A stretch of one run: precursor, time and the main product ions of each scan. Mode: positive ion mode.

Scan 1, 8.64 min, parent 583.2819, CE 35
ABUNDANT: 86.9531; 89.0592; 141.9074; 173.1571; 296.1235; 367.1611; 424.1819; 495.2185; 502.6508

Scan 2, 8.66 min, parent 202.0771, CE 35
ABUNDANT: 202.0768
LESS ABUNDANT: 144.1009; 173.4583
LOW ABUNDANCE: 54.8592; 56.5491; 59.9164; 60.8287; 64.8729; 74.3434; 78.8191; 81.8506; 157.3641; 169.7837

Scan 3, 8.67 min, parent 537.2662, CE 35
ABUNDANT: 89.0593; 141.9314; 242.1487; 282.2783; 339.1993; 518.0330

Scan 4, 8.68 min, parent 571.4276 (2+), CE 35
ABUNDANT: 113.4905; 133.0852; 147.3443; 147.3527; 147.3616; 147.3811; 171.2226; 173.4603; 320.4232; 378.1362; 444.6704; 478.5902; 565.6693; 731.2431

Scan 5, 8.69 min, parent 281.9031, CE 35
ABUNDANT: 72.0437; 72.0904; 90.9762; 104.9101; 151.8060; 158.8111; 179.0948; 207.9805; 209.1973

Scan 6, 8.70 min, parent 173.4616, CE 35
ABUNDANT: 60.0835; 83.0116; 93.6419; 94.7667; 145.3806

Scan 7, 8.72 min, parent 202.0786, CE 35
ABUNDANT: 202.0767
LOW ABUNDANCE: 56.9259; 102.0910; 163.0153

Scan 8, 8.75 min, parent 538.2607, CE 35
ABUNDANT: 76.0735; 89.0593; 98.0597; 133.0856; 228.1331; 239.1006; 296.1230; 366.4366; 393.1766

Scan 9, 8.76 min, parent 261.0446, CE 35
ABUNDANT: 261.0446
LESS ABUNDANT: 59.8963; 61.0026; 124.0103; 141.9431; 163.0032; 216.9865; 239.1355; 243.0332; 257.2354

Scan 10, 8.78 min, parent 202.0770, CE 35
ABUNDANT: 173.4617; 202.0768
LOW ABUNDANCE: 53.5110; 69.2435; 77.6058; 85.9597; 94.9705; 105.6409; 106.7283; 161.7228; 192.6043

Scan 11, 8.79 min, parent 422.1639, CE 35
ABUNDANT: 422.1637
LESS ABUNDANT: 84.9424; 85.9524; 115.0344; 129.0583; 258.8923; 340.0304; 357.7681; 392.1525; 404.1534

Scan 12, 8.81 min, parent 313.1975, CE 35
ABUNDANT: 70.0647; 86.0597; 112.0750; 140.0697; 216.1337; 313.1967
LESS ABUNDANT: 63.9053; 77.8958; 102.0452; 139.1598; 273.8288

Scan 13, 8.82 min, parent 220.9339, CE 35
ABUNDANT: 173.4598
LESS ABUNDANT: 53.8419; 61.6245; 63.2450; 66.4288; 84.4750; 90.9761; 101.4089; 136.6888; 156.2274; 169.2965; 205.7431

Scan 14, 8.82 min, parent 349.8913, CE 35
ABUNDANT: 90.9761
LESS ABUNDANT: 136.9243; 151.0954; 180.1741; 198.1979; 220.2531

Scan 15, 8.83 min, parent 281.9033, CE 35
ABUNDANT: 90.9760
LESS ABUNDANT: 117.8950; 231.0013

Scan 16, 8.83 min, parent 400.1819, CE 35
ABUNDANT: 70.0647; 97.1238; 162.0422; 206.8899; 278.1016; 365.0603
LESS ABUNDANT: 81.9270; 97.0345

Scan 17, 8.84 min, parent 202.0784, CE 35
ABUNDANT: 202.0768
LOW ABUNDANCE: 69.0647; 71.9395; 96.0191; 99.8574; 187.9606; 196.8414

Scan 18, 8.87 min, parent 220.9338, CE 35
ABUNDANT: 90.9761; 173.4597
LESS ABUNDANT: 72.0003; 87.7131; 93.7629; 98.4582; 103.7506; 121.4869; 124.1789; 127.7454; 128.9670

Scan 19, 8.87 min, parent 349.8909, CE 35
ABUNDANT: 90.9762
LESS ABUNDANT: 96.8705; 113.0575; 176.1602; 334.2624

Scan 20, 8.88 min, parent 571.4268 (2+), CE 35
ABUNDANT: 147.3408; 147.3503; 147.3585; 147.3672; 147.3761; 173.4628; 228.0182; 245.2299; 332.5881; 404.7225; 701.3168; 705.0913; 835.2259; 1087.3928

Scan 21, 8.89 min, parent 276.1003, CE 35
ABUNDANT: 71.9335; 77.9820; 96.9823; 141.0112; 182.0153; 200.0841; 224.9788

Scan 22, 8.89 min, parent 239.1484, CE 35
ABUNDANT: 58.0647; 60.9267; 72.9857; 100.1014; 115.9715; 131.8925; 164.0197; 185.0175; 217.8543

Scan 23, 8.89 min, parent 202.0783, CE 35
ABUNDANT: 202.0766
LOW ABUNDANCE: 54.9170; 55.0663; 71.0394; 71.8929; 73.0495; 76.9722; 98.8889; 130.9135; 138.9467; 194.1552

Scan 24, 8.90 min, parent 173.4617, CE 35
ABUNDANT: 54.9522; 57.8979; 97.0940; 118.8547; 136.9218; 169.2016

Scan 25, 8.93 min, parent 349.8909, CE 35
ABUNDANT: 90.9761
LESS ABUNDANT: 62.0468; 70.0039; 78.9095; 94.1091; 130.9979; 257.1027; 306.3330

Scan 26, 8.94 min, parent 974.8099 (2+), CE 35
ABUNDANT: 226.9505; 362.9253; 430.9123
LESS ABUNDANT: 158.9633; 173.4588; 294.9377; 498.8992; 566.8856; 634.8730; 702.8611
LOW ABUNDANCE: 770.8458; 838.8311; 906.8195; 974.8052

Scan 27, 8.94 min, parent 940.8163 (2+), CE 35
ABUNDANT: 226.9504; 362.9252; 430.9125
LESS ABUNDANT: 158.9632; 173.4547; 173.4644; 498.8997; 566.8866; 634.8733; 702.8611; 770.8485; 838.8344; 906.8231; 974.8104

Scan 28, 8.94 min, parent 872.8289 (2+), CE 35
ABUNDANT: 158.9633; 173.4608; 226.9505; 362.9257; 430.9124
LESS ABUNDANT: 498.8995; 566.8868; 634.8747; 702.8602; 770.8477; 838.8346; 906.8224
LOW ABUNDANCE: 240.0154; 294.9375

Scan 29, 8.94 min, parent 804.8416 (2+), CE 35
ABUNDANT: 158.9633; 226.9506; 362.9256; 430.9127
LESS ABUNDANT: 173.4581; 498.9002; 566.8870; 634.8746; 702.8619; 770.8492
LOW ABUNDANCE: 294.9380; 838.8352

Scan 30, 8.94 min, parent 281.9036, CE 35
ABUNDANT: 150.0768
LESS ABUNDANT: 71.8835; 90.9762; 104.0679; 125.8695; 127.8346; 131.0212; 185.8129; 244.2362

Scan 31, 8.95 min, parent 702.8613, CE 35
ABUNDANT: 90.9761; 158.9632; 226.9504; 362.9249
LESS ABUNDANT: 294.9375; 430.9119

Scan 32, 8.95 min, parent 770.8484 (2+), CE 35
ABUNDANT: 226.9505; 362.9252; 430.9122
LESS ABUNDANT: 158.9633; 294.9375; 498.8993; 566.8853
LOW ABUNDANCE: 173.4635

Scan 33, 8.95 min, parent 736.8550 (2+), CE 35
ABUNDANT: 226.9506; 430.9135
LESS ABUNDANT: 158.9632; 173.4614; 362.9257; 498.9003; 566.8871; 634.8726; 702.8627; 770.8477
LOW ABUNDANCE: 148.4721; 325.3370; 805.0938; 945.3521

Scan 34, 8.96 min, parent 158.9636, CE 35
ABUNDANT: 90.9761

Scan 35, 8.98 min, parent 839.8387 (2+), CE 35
ABUNDANT: 226.9504; 430.9128; 431.9163
LESS ABUNDANT: 158.9633; 173.4545; 173.4637; 227.9537; 362.9250; 363.9286; 498.8966; 499.9038; 566.8851; 567.8886; 634.8754

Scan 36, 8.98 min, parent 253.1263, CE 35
ABUNDANT: 253.1261
LESS ABUNDANT: 59.7619; 66.5658; 84.2479; 85.1053; 89.4829; 147.3412; 147.3503; 147.3603; 147.3696; 147.3783; 173.4605; 249.4659
LOW ABUNDANCE: 59.0540

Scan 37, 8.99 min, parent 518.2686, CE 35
ABUNDANT: 518.2686
LESS ABUNDANT: 150.8091; 265.1272; 362.9491; 422.3083; 429.4956

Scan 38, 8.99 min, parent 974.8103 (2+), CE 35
ABUNDANT: 226.9505; 362.9250; 430.9121
LESS ABUNDANT: 158.9632; 173.4604; 294.9375; 498.8993; 566.8854; 634.8731; 702.8598
LOW ABUNDANCE: 770.8455; 838.8313; 906.8189; 974.8065

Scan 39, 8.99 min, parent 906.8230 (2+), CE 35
ABUNDANT: 226.9505; 362.9253; 430.9123
LESS ABUNDANT: 158.9633; 173.4631; 294.9374; 498.8993; 566.8854; 634.8724; 702.8599
LOW ABUNDANCE: 770.8459; 838.8323; 906.8205

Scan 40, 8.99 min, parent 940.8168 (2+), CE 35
ABUNDANT: 226.9505; 362.9256; 430.9129
LESS ABUNDANT: 158.9632; 173.4621; 498.8998; 566.8867; 634.8748; 702.8619; 770.8488; 838.8350; 906.8195; 974.8086; 1042.7935

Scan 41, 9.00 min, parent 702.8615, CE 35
ABUNDANT: 90.9761; 158.9633; 226.9504; 362.9248
LESS ABUNDANT: 294.9375; 430.9120

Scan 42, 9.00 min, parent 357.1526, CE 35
ABUNDANT: 78.2266; 90.9762; 117.2281; 173.4546; 173.4637; 220.9336; 357.1529
LESS ABUNDANT: 62.7838; 62.8091; 113.7409; 174.3926

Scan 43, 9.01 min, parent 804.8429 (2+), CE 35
ABUNDANT: 173.4576; 226.9505; 362.9254; 430.9126
LESS ABUNDANT: 158.9632; 173.4666; 498.9005; 566.8878; 634.8704; 658.4230; 702.8614; 770.8464; 786.2647; 838.8353

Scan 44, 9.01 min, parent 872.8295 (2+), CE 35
ABUNDANT: 173.4647; 226.9506; 362.9257; 430.9122
LESS ABUNDANT: 158.9634; 173.4552; 211.1829; 498.8994; 566.8868; 634.8759; 702.8596; 770.8452; 838.8392; 1376.5117

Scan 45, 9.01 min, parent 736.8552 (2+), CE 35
ABUNDANT: 158.9633; 173.4643; 226.9505; 362.9261; 430.9124
LESS ABUNDANT: 173.4548; 548.5546; 566.8816; 579.9988; 585.1566; 702.8630; 871.0395; 919.9988; 1044.2841

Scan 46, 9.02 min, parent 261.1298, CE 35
ABUNDANT: 261.1295
LESS ABUNDANT: 62.0759; 66.0675; 149.0599; 153.8979; 169.8323; 183.1964; 187.1716

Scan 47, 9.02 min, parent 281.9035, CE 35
ABUNDANT: 90.9761
LESS ABUNDANT: 85.0733; 94.1078; 103.0330; 115.9700; 129.8924; 130.1518; 143.0440; 143.9399; 215.8112

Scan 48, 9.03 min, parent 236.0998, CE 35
ABUNDANT: 64.1975; 74.8286; 83.4790; 93.6328; 124.9780; 137.9697; 173.4560; 173.4652; 200.8051
LESS ABUNDANT: 55.4037

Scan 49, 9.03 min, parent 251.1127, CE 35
ABUNDANT: 59.0488; 98.9837; 110.0708; 251.1125
LESS ABUNDANT: 159.1611

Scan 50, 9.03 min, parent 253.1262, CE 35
ABUNDANT: 62.9764; 63.0858; 78.9898; 98.9836; 109.8906; 184.8882; 253.1258

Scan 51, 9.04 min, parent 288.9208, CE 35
ABUNDANT: 57.0695; 90.9761; 171.1371
LESS ABUNDANT: 220.9332

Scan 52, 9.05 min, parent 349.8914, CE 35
ABUNDANT: 90.9761
LESS ABUNDANT: 151.0962; 170.8129; 281.9025

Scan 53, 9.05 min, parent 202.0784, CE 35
ABUNDANT: 202.0766
LOW ABUNDANCE: 144.0711; 160.8644

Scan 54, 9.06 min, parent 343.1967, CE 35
ABUNDANT: 70.0646; 86.0960; 89.0030; 96.9731; 109.0041; 127.0861; 141.8962; 155.0807; 165.8615; 169.1329; 199.8414; 336.1448

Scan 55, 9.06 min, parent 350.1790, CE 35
ABUNDANT: 90.9761; 350.1797
LESS ABUNDANT: 68.0936; 89.0594; 169.8910; 177.8150; 208.2285; 221.7767; 281.9044; 290.9285

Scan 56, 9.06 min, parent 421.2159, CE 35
ABUNDANT: 90.9761; 421.2161
LESS ABUNDANT: 80.9474; 100.0898; 117.0950; 158.9625; 216.9219; 258.8930; 325.8726

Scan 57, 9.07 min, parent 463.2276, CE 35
ABUNDANT: 75.0342; 89.8867; 107.1232; 249.7279; 250.8163; 298.6905; 463.2269

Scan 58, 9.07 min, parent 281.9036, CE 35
ABUNDANT: 90.9761; 173.4636
LESS ABUNDANT: 56.2921; 56.4438; 61.8891; 63.4009; 64.5965; 66.4675; 69.1918; 69.7998; 84.4894; 90.8446; 132.7885; 212.5483

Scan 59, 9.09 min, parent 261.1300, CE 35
ABUNDANT: 60.0197; 75.0765; 185.1593; 261.1299

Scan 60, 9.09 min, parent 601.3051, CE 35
ABUNDANT: 89.0593; 104.1139; 127.8620; 133.0852; 270.2070; 290.7551; 349.1426; 391.3900; 601.3044
LESS ABUNDANT: 110.0576

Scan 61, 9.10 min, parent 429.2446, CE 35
ABUNDANT: 129.1017; 221.8495; 230.1133
LESS ABUNDANT: 151.1418; 221.2510

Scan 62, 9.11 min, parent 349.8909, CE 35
ABUNDANT: 90.9762
LESS ABUNDANT: 153.1896; 162.1880; 177.1016; 281.9035

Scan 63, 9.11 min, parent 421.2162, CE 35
ABUNDANT: 421.2161
LESS ABUNDANT: 64.0425; 80.9475; 88.9864; 90.9760; 117.9870; 289.1664; 296.8465; 404.4184

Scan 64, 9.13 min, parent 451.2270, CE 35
ABUNDANT: 451.2264
LESS ABUNDANT: 143.0948; 148.1021; 152.9637; 163.8593; 185.0187; 222.1201; 283.0778; 308.1331; 325.9490; 331.0592; 350.1779; 407.2010; 410.3543

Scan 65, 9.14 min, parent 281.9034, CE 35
ABUNDANT: 83.0412; 90.9762; 110.1136; 150.1679; 161.0939; 181.2321

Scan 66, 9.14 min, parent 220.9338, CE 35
ABUNDANT: 58.0201; 61.3249; 65.4552; 76.2591; 79.4995; 81.8645; 87.3672; 90.9762; 106.5343; 113.4923; 173.4561; 173.4638; 186.1900
LESS ABUNDANT: 142.7101

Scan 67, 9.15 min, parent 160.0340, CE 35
ABUNDANT: 62.9389; 83.0599; 84.0440; 84.0685; 92.0521; 104.0416; 110.0296; 154.8068; 160.0337

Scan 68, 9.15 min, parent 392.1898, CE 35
ABUNDANT: 392.1898
LESS ABUNDANT: 333.1518
LOW ABUNDANCE: 89.0593; 93.9639; 106.0036; 106.0987; 128.1606; 141.8418; 220.1157; 252.8868; 348.2172

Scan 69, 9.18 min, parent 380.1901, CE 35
ABUNDANT: 279.1418; 380.1898
LESS ABUNDANT: 65.0911; 135.0352; 148.8916; 152.9820; 195.1219; 200.0587; 252.0792; 336.1632

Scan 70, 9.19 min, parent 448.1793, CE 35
ABUNDANT: 448.1790
LESS ABUNDANT: 250.1144
LOW ABUNDANCE: 87.9479; 103.0070; 149.8374; 153.1731; 336.3912; 440.0650

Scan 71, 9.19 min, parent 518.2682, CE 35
ABUNDANT: 518.2680
LESS ABUNDANT: 124.9002; 257.0299; 361.0216

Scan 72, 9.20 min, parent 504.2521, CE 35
ABUNDANT: 504.2527
LESS ABUNDANT: 70.9212; 81.0551; 133.0854; 237.8127; 291.3005; 433.3077; 433.9829; 445.2161; 497.0049

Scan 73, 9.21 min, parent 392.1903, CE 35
ABUNDANT: 392.1896
LESS ABUNDANT: 66.0803; 84.8728; 177.9068; 190.0174; 230.0019; 333.1523; 371.0534

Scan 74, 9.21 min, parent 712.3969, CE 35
ABUNDANT: 89.0598; 712.4018
LESS ABUNDANT: 168.9566; 337.8369; 429.0402; 442.2318

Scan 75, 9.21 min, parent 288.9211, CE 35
ABUNDANT: 57.0695; 90.9761; 171.1368
LESS ABUNDANT: 220.9338

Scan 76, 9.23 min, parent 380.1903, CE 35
ABUNDANT: 279.1414; 380.1891
LESS ABUNDANT: 104.0033; 210.0852; 224.0433; 338.6643; 374.2038

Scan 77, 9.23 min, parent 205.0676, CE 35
ABUNDANT: 205.0673
LESS ABUNDANT: 56.0179; 92.9210; 116.0854; 182.0117; 197.2051

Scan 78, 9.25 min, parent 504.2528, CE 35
ABUNDANT: 504.2532
LESS ABUNDANT: 343.6677; 345.7187; 384.4102; 445.2144

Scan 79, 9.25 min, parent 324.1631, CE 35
ABUNDANT: 324.1630
LESS ABUNDANT: 115.0746; 269.1166
LOW ABUNDANCE: 120.0801

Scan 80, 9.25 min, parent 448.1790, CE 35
ABUNDANT: 448.1793
LESS ABUNDANT: 92.9276; 250.1154; 272.1563; 405.1827

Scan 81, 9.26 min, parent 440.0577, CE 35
ABUNDANT: 153.9317; 275.9892; 440.0573
LESS ABUNDANT: 70.9600; 120.0759; 179.9472; 195.9422; 344.0162

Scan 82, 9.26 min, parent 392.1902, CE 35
ABUNDANT: 173.4546; 173.4635; 392.1914
LESS ABUNDANT: 66.2379; 69.8061; 77.5370; 111.3367; 112.6050; 139.6285; 170.1523; 170.3967; 247.4325; 248.3579; 321.9310

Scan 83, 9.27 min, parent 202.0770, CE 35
ABUNDANT: 202.0767
LOW ABUNDANCE: 66.0441; 70.9669; 71.9117; 102.0908; 143.0655

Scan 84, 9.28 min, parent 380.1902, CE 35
ABUNDANT: 380.1901
LESS ABUNDANT: 89.0593; 92.0179; 190.9151; 192.7812

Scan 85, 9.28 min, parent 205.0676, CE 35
ABUNDANT: 205.0673
LESS ABUNDANT: 66.8972; 76.0189; 92.9604; 97.0598; 171.1343; 184.1824

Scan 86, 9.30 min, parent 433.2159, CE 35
ABUNDANT: 433.2161
LESS ABUNDANT: 84.8976; 88.1031; 136.0797; 155.1045; 217.1914

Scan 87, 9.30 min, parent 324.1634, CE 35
ABUNDANT: 173.4571; 173.4661; 324.1631
LESS ABUNDANT: 73.8493; 94.8393; 95.7196; 102.3955; 105.0268; 141.7041; 251.6566; 278.7222

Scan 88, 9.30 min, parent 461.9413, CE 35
ABUNDANT: 325.9659
LESS ABUNDANT: 103.0092; 182.1713; 183.0007; 187.9261; 193.9242; 197.9183; 204.0322; 295.1160; 393.9539

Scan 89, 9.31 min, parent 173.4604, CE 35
ABUNDANT: 51.3336; 53.0358; 56.2889; 59.2564; 125.6475; 148.6272; 171.4928; 173.4595
LESS ABUNDANT: 69.7661; 130.7166

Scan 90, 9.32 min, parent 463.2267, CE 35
ABUNDANT: 463.2267
LESS ABUNDANT: 83.9154; 98.0951; 136.1514; 197.8115; 257.9060

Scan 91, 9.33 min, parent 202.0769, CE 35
ABUNDANT: 202.0766
LOW ABUNDANCE: 53.9603; 58.0796; 115.8443

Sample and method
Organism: Homo sapiens
Mass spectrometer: Obitrap ID-X Tribrid
This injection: time: 790 days post-mortem; clinical group: deceased body donor; decomposition stage: Skeletonised; method: HILIC, positive ESI, metabolomics; material: tibial bone
Study: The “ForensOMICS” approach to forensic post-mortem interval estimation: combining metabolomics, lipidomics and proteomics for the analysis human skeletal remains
